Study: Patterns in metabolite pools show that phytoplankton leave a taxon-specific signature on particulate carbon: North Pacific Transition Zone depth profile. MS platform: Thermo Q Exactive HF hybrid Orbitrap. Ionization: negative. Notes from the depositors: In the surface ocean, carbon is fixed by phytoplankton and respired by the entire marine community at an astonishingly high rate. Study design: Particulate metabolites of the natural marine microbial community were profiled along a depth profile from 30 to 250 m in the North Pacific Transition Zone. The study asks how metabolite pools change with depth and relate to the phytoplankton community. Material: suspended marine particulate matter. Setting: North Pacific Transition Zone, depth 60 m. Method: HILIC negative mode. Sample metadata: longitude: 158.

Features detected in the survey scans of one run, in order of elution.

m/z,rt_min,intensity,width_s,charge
588.662,10.98,7.2e4,14,-
728.007,10.98,7.0e4,14,-
819.008,10.98,6.8e4,11,-
787.001,10.98,6.7e4,18,-
640.334,10.98,6.1e4,14,-
731.335,10.98,6.1e4,14,-
820.340,10.98,5.8e4,13,-
486.496,10.98,5.3e4,7,-
624.663,10.98,5.0e4,10,-
644.327,10.98,4.7e4,12,-
733.998,10.98,4.4e4,12,-
533.661,10.98,4.3e4,9,-
546.489,10.98,4.2e4,9,-
839.672,10.98,4.1e4,9,-
873.343,10.98,3.9e4,11,-
129.940,10.98,3.5e4,15,-
130.861,10.98,3.4e4,11,-
874.009,10.98,3.2e4,17,-
746.339,10.98,3.2e4,8,-
625.329,10.98,3.0e4,12,-
694.669,11.00,3.2e5,13,1
500.988,11.00,1.6e5,13,-
428.320,11.00,1.3e5,12,-
659.999,11.00,1.3e5,14,-
326.488,11.00,1.2e5,23,-
767.336,11.00,1.1e5,13,-
501.655,11.00,1.1e5,12,-
496.329,11.00,1.1e5,12,-
785.670,11.00,1.1e5,7,-
800.675,11.00,1.0e5,10,-
678.331,11.00,1.0e5,9,-
802.007,11.00,9.9e4,15,-
660.664,11.00,9.7e4,16,-
729.339,11.00,8.5e4,6,-
604.998,11.00,8.4e4,8,-
606.994,11.00,7.7e4,5,-
518.655,11.00,7.6e4,9,3
359.979,11.00,7.5e4,26,-
499.991,11.00,5.5e4,11,-
604.333,11.00,4.8e4,16,-
549.998,11.00,4.3e4,13,-
747.006,11.00,4.2e4,6,-
656.671,11.00,4.1e4,11,-
391.654,11.00,3.8e4,7,-
639.002,11.00,3.7e4,12,-
552.993,11.00,3.4e4,5,-
520.986,11.00,2.5e4,19,-
871.346,11.00,2.3e4,7,-
278.477,11.00,2.3e4,23,-
198.970,11.00,2.2e4,11,-
276.480,11.01,8.7e4,24,-
380.490,11.01,8.7e4,18,-
408.656,11.01,8.0e4,5,-
443.992,11.01,7.5e4,12,-
482.654,11.01,6.6e4,11,-
657.336,11.01,6.5e4,11,-
586.664,11.01,5.6e4,12,-
698.663,11.01,4.8e4,16,-
402.947,11.01,4.1e4,12,-
555.323,11.01,3.8e4,8,-
798.679,11.01,3.3e4,9,-
483.985,11.01,1.7e4,4,-
357.982,11.03,3.7e5,25,-
358.981,11.03,2.6e5,32,-
408.988,11.03,2.1e5,26,-
352.990,11.03,1.4e5,20,-
146.966,11.03,1.4e5,31,-
481.323,11.03,1.1e5,11,-
803.338,11.03,8.6e4,16,-
304.979,11.03,7.8e4,20,-
443.326,11.03,5.0e4,13,-
497.994,11.03,4.0e4,11,-
464.488,11.03,2.3e4,5,-
490.990,11.03,2.2e4,5,-
331.481,11.04,3.8e5,29,-
489.492,11.04,2.5e5,27,-
488.494,11.04,2.5e5,27,-
437.487,11.04,1.8e5,25,-
492.488,11.04,1.5e5,21,-
513.997,11.04,1.3e5,31,-
438.486,11.04,1.3e5,26,-
459.995,11.04,7.2e4,21,-
756.506,11.04,6.4e4,5,1
696.999,11.04,6.3e4,12,-
274.483,11.04,5.2e4,20,-
837.674,11.04,5.0e4,22,-
693.670,11.04,4.9e4,11,-
196.973,11.04,4.6e4,7,-
593.502,11.04,4.3e4,6,-
733.331,11.04,3.9e4,17,-
461.659,11.04,3.9e4,14,-
781.011,11.04,3.8e4,4,-
141.972,11.04,3.3e4,20,-
70.934,11.04,2.5e4,16,-
465.486,11.04,2.1e4,7,-
464.987,11.06,4.3e5,35,1
199.970,11.06,3.3e5,41,-
381.488,11.06,1.8e5,25,-
622.998,11.06,1.7e5,6,-
178.949,11.06,1.6e5,23,-
